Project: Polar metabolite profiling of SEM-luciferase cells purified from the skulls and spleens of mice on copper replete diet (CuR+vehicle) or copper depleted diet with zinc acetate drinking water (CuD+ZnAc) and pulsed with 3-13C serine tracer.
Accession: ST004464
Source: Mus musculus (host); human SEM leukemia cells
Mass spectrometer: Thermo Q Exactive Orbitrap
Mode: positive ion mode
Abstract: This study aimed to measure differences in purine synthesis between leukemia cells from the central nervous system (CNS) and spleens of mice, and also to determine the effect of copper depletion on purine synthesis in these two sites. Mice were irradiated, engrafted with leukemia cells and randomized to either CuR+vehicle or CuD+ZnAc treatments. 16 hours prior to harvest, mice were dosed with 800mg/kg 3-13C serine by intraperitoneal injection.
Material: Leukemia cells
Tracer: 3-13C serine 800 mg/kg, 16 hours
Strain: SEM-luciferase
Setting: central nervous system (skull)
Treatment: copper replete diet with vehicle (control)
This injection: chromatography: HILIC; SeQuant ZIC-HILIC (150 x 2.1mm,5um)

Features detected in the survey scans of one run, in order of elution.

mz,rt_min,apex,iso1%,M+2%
204.121,10.86,1.3e5,-,-
424.341,10.86,1.0e5,-,-
381.023,10.86,9.9e4,-,-
295.143,10.86,9.6e4,-,-
354.971,10.86,9.2e4,-,-
744.050,10.88,6.8e5,34,-
360.097,10.88,5.5e5,-,-
431.077,10.88,3.8e5,-,-
104.104,10.88,1.4e5,-,-
112.075,10.88,1.4e5,-,-
472.100,10.88,1.2e5,-,-
282.123,10.88,1.2e5,-,-
432.362,10.88,1.1e5,-,-
342.087,10.88,1.0e5,-,-
261.061,10.88,1.0e5,-,-
115.086,10.88,1.0e5,-,-
181.008,10.90,2.0e5,-,-
449.051,10.90,1.3e5,-,-
181.060,10.90,1.1e5,-,-
307.054,10.92,3.0e5,-,-
711.975,10.92,1.8e5,-,-
709.482,10.92,1.1e5,-,-
256.169,10.92,1.1e5,-,-
358.351,10.92,1.1e5,-,-
706.050,10.94,9.3e5,-,-
706.193,10.94,8.6e5,-,-
302.232,10.94,3.2e5,-,-
449.311,10.94,1.6e5,-,-
706.765,10.94,1.4e5,-,-
618.666,10.94,1.3e5,-,-
118.090,10.94,1.0e5,-,-
106.049,10.94,1.0e5,-,-
198.112,10.94,9.9e4,-,-
333.044,10.96,2.1e5,-,-
823.898,10.96,1.9e5,-,-
142.947,10.96,1.8e5,-,-
320.095,10.96,1.6e5,-,-
706.479,10.98,4.3e5,-,-
350.139,10.98,4.2e5,-,-
363.134,10.98,1.7e5,-,-
830.392,10.98,1.4e5,147,-
118.090,10.98,1.2e5,-,-
193.001,10.98,9.9e4,-,-
259.106,10.98,9.8e4,-,-
618.416,11.00,3.6e5,-,-
706.622,11.00,3.1e5,-,-
140.994,11.00,2.1e5,-,-
213.214,11.00,9.3e4,-,-
618.165,11.04,9.6e5,-,-
327.066,11.04,6.9e5,-,-
186.999,11.04,5.4e5,-,-
705.763,11.04,3.1e5,-,-
823.565,11.04,3.1e5,-,-
823.732,11.04,3.0e5,-,-
263.080,11.04,2.4e5,-,-
988.291,11.04,2.2e5,-,-
343.038,11.04,1.6e5,-,-
948.435,11.04,1.3e5,94,-
489.332,11.04,1.2e5,-,-
230.960,11.04,1.2e5,-,-
224.073,11.04,1.2e5,-,-
425.985,11.06,1.1e6,-,-
618.040,11.06,1.1e6,-,-
290.136,11.06,5.6e5,-,-
484.247,11.06,4.2e5,-,-
262.132,11.06,4.0e5,-,-
988.090,11.06,2.2e5,-,-
208.980,11.06,2.1e5,-,-
545.011,11.06,1.9e5,-,-
766.590,11.06,1.8e5,-,-
560.093,11.06,1.1e5,-,-
404.081,11.06,1.1e5,-,-
617.789,11.07,8.7e5,74,-
617.664,11.07,3.6e5,-,-
472.310,11.07,1.3e5,-,-
429.363,11.07,9.7e4,-,-
705.906,11.09,6.3e5,22,-
382.011,11.09,2.6e5,-,-
948.685,11.09,1.2e5,-,-
284.043,11.11,6.6e5,-,-
706.336,11.11,5.2e5,-,-
712.118,11.11,2.9e5,-,-
192.050,11.11,2.2e5,-,-
447.963,11.11,1.7e5,-,-
987.889,11.11,1.5e5,-,-
711.901,11.11,1.3e5,-,-
156.149,11.11,1.1e5,-,-
115.050,11.11,1.1e5,-,-
462.168,11.11,1.1e5,-,-
157.079,11.11,9.2e4,-,-
315.068,11.13,7.3e5,-,-
988.692,11.13,1.8e5,-,-
382.111,11.13,1.5e5,-,-
711.833,11.13,1.4e5,-,-
306.081,11.13,1.4e5,-,-
234.072,11.13,1.1e5,-,-
100.075,11.13,9.5e4,-,-
618.541,11.15,2.1e5,-,-
988.491,11.15,1.8e5,-,-
766.668,11.17,2.1e5,-,-
619.914,11.17,1.6e5,-,-
249.066,11.19,2.8e5,-,-
290.088,11.19,1.1e5,-,-
118.090,11.19,9.7e4,-,-
366.281,11.19,9.4e4,-,-
766.900,11.21,2.1e5,-,-
766.823,11.21,1.9e5,-,-
426.346,11.21,1.8e5,-,-
261.029,11.21,1.6e5,-,-
313.052,11.21,1.1e5,-,-
344.093,11.23,2.4e5,-,-
291.073,11.23,2.0e5,-,-
823.397,11.23,1.8e5,-,-
906.072,11.23,1.3e5,-,-
319.051,11.23,1.1e5,-,-
328.096,11.23,1.0e5,-,-
708.481,11.25,3.5e5,-,-
119.085,11.25,1.6e5,-,-
324.203,11.25,1.4e5,-,-
645.097,11.25,1.1e5,-,-
368.297,11.25,1.1e5,-,-
336.126,11.25,1.0e5,-,-
213.214,11.27,1.0e5,-,-
174.997,11.29,1.5e5,-,-
255.003,11.29,1.4e5,-,-
211.017,11.29,1.1e5,-,-
477.056,11.29,1.1e5,-,-
768.049,11.31,2.0e5,-,-
184.066,11.31,1.5e5,-,-
102.091,11.31,1.0e5,-,-
207.107,11.33,2.2e5,-,-
294.106,11.33,1.1e5,-,-
118.090,11.35,9.6e4,-,-
126.127,11.35,9.3e4,-,-
221.146,11.36,3.0e5,-,-
195.024,11.36,1.1e5,-,-
467.968,11.40,4.3e5,-,-
117.113,11.40,3.4e5,-,-
710.760,11.40,2.6e5,-,-
264.046,11.40,2.0e5,-,-
824.067,11.40,1.7e5,-,-
156.990,11.40,1.0e5,-,-
204.121,11.40,1.0e5,-,-
353.308,11.40,9.3e4,-,-
621.786,11.42,3.6e5,-,-
766.746,11.42,3.3e5,-,-
320.095,11.42,2.5e5,-,-
134.966,11.42,1.2e5,-,-
118.081,11.42,1.0e5,-,-
590.055,11.44,1.1e6,24,-
621.661,11.44,6.9e5,-,-
710.617,11.44,4.8e5,-,-
214.226,11.44,4.0e5,-,-
993.283,11.44,3.9e5,53,-
204.145,11.44,2.9e5,-,-
160.180,11.44,1.6e5,-,-
993.684,11.46,5.0e5,-,-
993.885,11.46,3.6e5,-,-
994.084,11.46,2.3e5,-,-
636.110,11.46,1.6e5,-,-
612.038,11.46,1.3e5,-,-
358.081,11.46,1.3e5,-,-
619.788,11.46,1.0e5,-,-
158.128,11.48,1.8e5,-,-
188.211,11.48,9.4e4,-,-
307.072,11.50,5.8e5,-,-
427.062,11.50,4.0e5,-,-
622.036,11.50,1.6e5,-,-
70.065,11.50,1.0e5,-,-
831.059,11.50,9.8e4,-,-
114.110,11.50,9.6e4,-,-
410.051,11.52,7.6e5,-,-
616.129,11.52,5.4e5,22,-
635.107,11.52,5.4e5,-,-
277.093,11.52,4.6e5,-,-
619.132,11.52,2.6e5,-,-
172.188,11.52,1.4e5,-,-
259.085,11.52,1.4e5,-,-
733.075,11.52,1.2e5,-,-
322.063,11.54,2.7e5,-,-
669.045,11.54,9.3e4,-,-
433.014,11.56,2.2e5,-,-
409.055,11.56,1.8e5,-,-
307.573,11.56,1.3e5,-,-
164.920,11.56,1.2e5,-,-
472.311,11.56,1.1e5,-,-
154.086,11.56,1.0e5,-,-
614.450,11.56,9.5e4,-,-
248.070,11.58,4.8e5,-,-
711.093,11.58,3.4e5,-,-
142.938,11.58,3.2e5,-,-
711.974,11.58,2.9e5,-,-
308.079,11.58,2.3e5,-,-
312.027,11.58,2.1e5,-,-
262.880,11.58,1.7e5,-,-
119.085,11.58,1.7e5,-,-
844.721,11.58,1.6e5,-,-
411.055,11.58,1.3e5,-,-
156.080,11.58,9.8e4,-,-
263.080,11.60,9.0e5,-,-
215.079,11.60,6.7e5,-,-
828.894,11.60,2.2e5,-,-
830.644,11.60,1.6e5,-,-
226.068,11.60,1.1e5,-,-
115.050,11.60,1.0e5,-,-
709.482,11.60,1.0e5,-,-
277.190,11.60,9.8e4,-,-
623.410,11.60,9.7e4,-,-
125.107,11.62,9.8e4,-,-
710.474,11.63,8.6e5,-,-
249.066,11.63,7.9e5,-,-
766.822,11.63,2.3e5,-,-
188.127,11.63,1.2e5,-,-
306.081,11.63,1.1e5,-,-
256.169,11.63,1.1e5,-,-
218.063,11.63,1.0e5,-,-
245.071,11.65,4.1e5,-,-
621.035,11.65,4.1e5,-,-
498.973,11.67,1.0e6,15,-
709.615,11.67,7.9e5,-,-
528.908,11.67,3.6e5,-,-
621.910,11.67,3.0e5,-,-
264.064,11.67,2.4e5,-,-
766.747,11.67,2.3e5,-,-
520.937,11.67,1.4e5,-,-
432.362,11.67,9.4e4,-,-
317.037,11.69,6.8e5,-,-
422.013,11.69,5.2e5,-,-
259.014,11.69,1.2e5,-,-
307.065,11.69,1.1e5,-,-
254.102,11.69,9.5e4,-,-
506.911,11.71,1.2e6,-,-
621.536,11.71,1.0e6,-,-
97.028,11.71,4.6e5,-,-
97.026,11.71,3.7e5,-,-
712.044,11.71,3.6e5,-,-
524.922,11.71,2.9e5,-,-
123.040,11.71,2.9e5,-,-
325.029,11.71,2.1e5,-,-
712.616,11.71,1.4e5,-,-
352.071,11.71,1.4e5,-,-
830.478,11.71,1.4e5,-,-
301.141,11.71,1.2e5,-,-
708.454,11.71,1.2e5,-,-
530.000,11.71,1.1e5,-,-
569.920,11.71,1.1e5,-,-
766.670,11.73,1.9e5,-,-
372.929,11.73,1.2e5,-,-
561.936,11.73,1.0e5,-,-
621.410,11.75,1.2e6,-,-
698.939,11.75,3.8e5,31,-
565.948,11.75,3.7e5,-,-
522.899,11.75,2.9e5,-,-
985.948,11.75,2.2e5,-,-
993.082,11.75,1.9e5,-,-
210.059,11.75,1.7e5,-,-
766.590,11.75,1.6e5,-,-
305.039,11.75,9.9e4,-,-
622.036,11.75,9.5e4,-,-
621.160,11.77,9.6e5,-,-
523.938,11.77,9.2e5,17,-
465.985,11.77,8.2e5,-,-
828.560,11.77,7.8e5,-,-
152.056,11.77,7.1e5,-,-
404.987,11.77,7.0e5,-,-
384.058,11.77,6.3e5,-,-
507.911,11.77,3.7e5,-,-
625.961,11.77,3.5e5,-,-
927.973,11.77,3.3e5,-,-
508.910,11.77,3.3e5,-,-
164.066,11.77,3.2e5,-,-
269.021,11.77,2.3e5,-,-
315.055,11.77,2.2e5,-,-
712.473,11.77,2.1e5,-,-
968.921,11.77,2.0e5,-,-
710.903,11.77,1.9e5,-,-
990.896,11.77,1.9e5,-,-
564.964,11.77,1.6e5,-,-
829.060,11.77,1.5e5,-,-
604.887,11.77,1.4e5,-,-
335.047,11.77,1.2e5,-,-
949.954,11.77,1.1e5,-,-
318.040,11.77,1.0e5,-,-
96.044,11.77,1.0e5,-,-
227.063,11.77,9.6e4,-,-
297.045,11.79,5.7e5,18,-
256.024,11.79,3.2e5,-,-
330.993,11.79,1.9e5,-,-
289.971,11.79,1.3e5,-,-
120.080,11.79,1.1e5,-,-
370.079,11.79,1.0e5,-,-
124.112,11.79,9.2e4,-,-
712.330,11.81,3.2e5,-,-
357.026,11.81,3.2e5,-,-
274.033,11.81,1.4e5,-,-
706.623,11.81,1.2e5,-,-
290.231,11.81,9.8e4,-,-
466.988,11.83,1.3e5,-,-
236.993,11.85,2.8e5,-,-
389.013,11.85,1.3e5,-,-
172.096,11.85,9.6e4,-,-
155.081,11.85,9.1e4,-,-
309.997,11.87,1.1e6,-,-
292.972,11.87,7.8e5,-,-
176.994,11.87,5.2e5,-,-
406.076,11.87,3.0e5,-,-
314.952,11.87,2.7e5,-,-
830.392,11.87,2.0e5,-,-
766.977,11.87,1.8e5,-,-
213.014,11.87,1.7e5,-,-
379.051,11.87,1.7e5,-,-
230.986,11.87,1.3e5,-,-
426.966,11.87,1.2e5,-,-
353.308,11.87,1.1e5,-,-
420.296,11.87,1.1e5,-,-
203.061,11.87,9.7e4,-,-
243.020,11.89,9.4e5,-,-
766.745,11.89,2.4e5,-,-
119.085,11.89,2.1e5,-,-
623.284,11.89,1.9e5,-,-
617.664,11.89,1.2e5,-,-
228.119,11.89,1.1e5,-,-
185.091,11.89,9.2e4,-,-
153.040,11.90,2.6e5,-,-
207.003,11.90,9.6e4,-,-
383.003,11.92,1.2e6,-,-
378.047,11.92,1.1e6,-,-
225.013,11.92,5.3e5,-,-
362.968,11.92,4.3e5,-,-
387.012,11.92,3.7e5,-,-
398.974,11.92,3.5e5,-,-
127.038,11.92,2.8e5,-,-
830.310,11.92,1.2e5,-,-
198.075,11.92,1.1e5,-,-
477.056,11.92,9.5e4,-,-
354.971,11.92,9.2e4,-,-
712.186,11.94,3.8e5,-,-
213.214,11.94,1.0e5,-,-
993.483,11.96,5.5e5,-,-
437.067,11.96,2.7e5,-,-
830.725,11.96,2.6e5,-,-
823.731,11.96,2.5e5,-,-
205.153,11.98,3.2e5,-,-
844.385,11.98,1.6e5,-,-
384.006,11.98,1.4e5,-,-
358.013,11.98,1.3e5,-,-
165.018,11.98,1.1e5,-,-
152.091,12.00,3.8e5,-,-
830.559,12.00,3.3e5,-,-
628.032,12.00,1.8e5,-,-
712.117,12.00,1.2e5,-,-
98.984,12.00,1.1e5,-,-
188.211,12.00,9.7e4,-,-
245.227,12.02,1.3e5,-,-
134.044,12.02,1.3e5,-,-
364.186,12.02,1.1e5,-,-
154.086,12.02,1.0e5,-,-
506.224,12.02,9.7e4,-,-
244.148,12.02,9.1e4,-,-
827.891,12.04,1.1e6,121,-
243.959,12.04,4.5e5,-,-
206.053,12.04,4.5e5,-,-
322.979,12.04,4.1e5,-,-
827.725,12.04,4.0e5,-,-
396.373,12.04,3.0e5,35,-
234.072,12.04,2.1e5,-,-
830.892,12.04,2.1e5,80,-
766.900,12.04,1.5e5,-,-
831.722,12.04,1.5e5,-,-
823.397,12.04,1.4e5,99,-
284.982,12.04,1.3e5,-,-
128.034,12.04,1.1e5,-,-
824.065,12.04,1.1e5,-,-
112.075,12.04,1.0e5,-,-
249.018,12.04,9.2e4,-,-
505.927,12.06,1.1e6,-,-
176.139,12.06,6.8e5,-,-
546.953,12.06,4.0e5,24,-
443.279,12.06,3.0e5,-,-
429.264,12.06,2.5e5,-,-
766.668,12.06,2.3e5,-,-
527.924,12.06,2.2e5,-,-
522.954,12.06,1.8e5,-,-
521.914,12.06,1.6e5,-,-
266.043,12.06,1.6e5,-,-
427.062,12.06,1.5e5,-,-
624.977,12.06,1.3e5,-,-
966.952,12.06,1.3e5,-,-
623.409,12.06,1.2e5,-,-
219.054,12.06,1.1e5,-,-
295.142,12.06,9.6e4,-,-
216.193,12.06,9.3e4,-,-
404.003,12.08,5.7e5,-,-
147.112,12.08,2.0e5,-,-
564.964,12.08,1.8e5,-,-
324.045,12.08,1.8e5,-,-
368.297,12.08,1.3e5,-,-
543.924,12.08,1.2e5,-,-
328.096,12.08,1.2e5,-,-
433.014,12.08,1.2e5,-,-
